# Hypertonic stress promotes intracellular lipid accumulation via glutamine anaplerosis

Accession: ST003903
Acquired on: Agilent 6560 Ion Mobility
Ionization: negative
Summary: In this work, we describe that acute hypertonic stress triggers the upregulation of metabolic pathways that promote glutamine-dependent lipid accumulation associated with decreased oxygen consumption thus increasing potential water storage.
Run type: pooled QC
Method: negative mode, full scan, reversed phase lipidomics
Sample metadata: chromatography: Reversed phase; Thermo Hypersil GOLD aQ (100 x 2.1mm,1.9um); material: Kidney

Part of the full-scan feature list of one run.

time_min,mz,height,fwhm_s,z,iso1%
20.94,244.9946,1.3e4,9,-,-
20.94,216.9923,1.0e4,54,-,-
20.94,127.0399,8.8e3,46,-,-
20.94,170.9875,7.9e3,14,-,-
20.94,1195.0791,7.8e3,135,-,-
20.94,1221.0826,7.7e3,7,-,-
20.96,244.9993,1.3e4,10,-,-
20.97,291.0064,2.3e4,453,-,-
20.99,305.0079,1.3e4,8,-,-
20.99,230.9969,1.1e4,8,-,-
20.99,369.0343,1.1e4,12,-,-
21.01,597.0295,1.7e4,445,-,-
21.01,271.0005,1.0e4,9,-,-
21.02,242.9909,1.6e4,72,-,-
21.04,205.0061,7.9e3,6,-,-
21.06,899.0573,1.2e4,454,-,-
21.06,292.9989,1.1e4,70,-,-
21.07,271.0049,1.1e4,20,-,-
21.09,244.9850,1.2e4,12,-,-
21.09,232.9851,1.0e4,81,-,-
21.09,257.1752,8.6e3,130,-,-
21.11,1035.0672,9.8e3,395,-,-
21.11,285.2066,9.4e3,135,-,-
21.12,369.0055,1.8e4,39,-,-
21.12,509.0231,1.5e4,448,-,-
21.12,647.0337,1.4e4,136,-,-
21.14,631.0304,1.4e4,310,-,-
21.14,295.0021,1.2e4,103,-,-
21.14,230.9874,1.1e4,36,-,-
21.16,176.9981,1.2e4,324,-,-
21.16,357.1899,8.3e3,35,-,-
21.17,244.9957,1.3e4,74,-,-
21.17,282.9999,1.2e4,23,-,-
21.19,319.0027,2.1e4,447,-,-
21.19,231.0035,1.3e4,36,-,-
21.19,260.9993,1.0e4,5,-,-
21.21,355.0136,2.1e4,398,-,-
21.21,435.0140,1.6e4,446,-,-
21.21,1001.0624,1.1e4,396,-,-
21.21,1169.0796,8.1e3,129,-,-
21.22,359.0025,1.8e4,260,-,-
21.22,178.9946,8.2e3,9,-,-
21.22,238.9949,8.1e3,45,-,-
21.24,215.1284,8.2e3,37,-,-
21.27,387.2016,8.9e3,106,-,-
21.29,423.0112,1.9e4,443,-,-
21.29,305.0056,1.3e4,8,-,-
21.31,331.0029,1.7e4,212,-,-
21.31,222.9987,1.1e4,112,-,-
21.31,271.0051,1.0e4,6,-,-
21.31,253.0087,7.8e3,34,-,-
21.32,777.0454,1.3e4,445,-,-
21.32,205.0062,7.9e3,36,-,-
21.34,911.0580,1.2e4,452,-,-
21.34,214.9960,1.0e4,64,-,-
21.34,154.9926,7.8e3,9,-,-
21.36,229.0077,8.5e3,118,-,-
21.39,647.0340,1.4e4,92,-,-
21.39,523.0245,1.3e4,12,-,-
21.39,267.0050,1.1e4,17,-,-
21.39,409.0122,1.1e4,13,-,-
21.41,309.0003,2.3e4,442,-,-
21.41,383.0122,1.9e4,446,-,-
21.41,535.0234,1.4e4,448,-,-
21.41,329.0036,1.2e4,12,-,-
21.42,481.0186,1.5e4,296,-,-
21.42,305.0202,1.2e4,9,-,-
21.42,219.0034,1.1e4,222,-,-
21.42,260.9960,1.0e4,17,-,-
21.44,337.0279,1.2e4,8,-,-
21.46,315.0047,1.1e4,7,-,-
21.46,983.0635,1.1e4,437,-,-
21.46,212.9976,1.0e4,124,-,-
21.47,336.9989,1.4e4,8,-,-
21.49,283.0046,1.3e4,22,-,-
21.51,915.0579,1.2e4,474,-,-
21.51,216.9917,1.2e4,84,-,-
21.52,264.9956,1.5e4,5,-,-
21.52,254.9881,1.4e4,33,-,-
21.52,303.0041,1.4e4,129,-,-
21.52,230.9973,1.1e4,8,-,-
21.54,905.0569,1.2e4,450,-,-
21.54,296.9967,1.0e4,10,-,-
21.54,243.0043,9.1e3,12,-,-
21.56,259.0012,2.2e4,396,-,-
21.57,381.0091,1.5e4,153,-,-
21.57,283.0177,9.8e3,10,-,-
21.59,215.1284,8.0e3,16,-,-
21.61,233.0039,1.0e4,127,-,-
21.61,206.9883,8.6e3,11,-,-
21.62,443.0166,1.4e4,131,-,-
21.64,299.0010,1.5e4,135,-,-
21.64,337.0070,1.3e4,13,-,-
21.64,271.0056,1.0e4,27,-,-
21.65,226.9968,1.9e4,458,-,-
21.65,371.0101,1.6e4,213,-,-
21.67,281.0004,1.7e4,104,-,-
21.67,515.0219,1.6e4,106,-,-
21.67,331.0039,1.5e4,78,-,-
21.67,461.0190,1.4e4,448,-,-
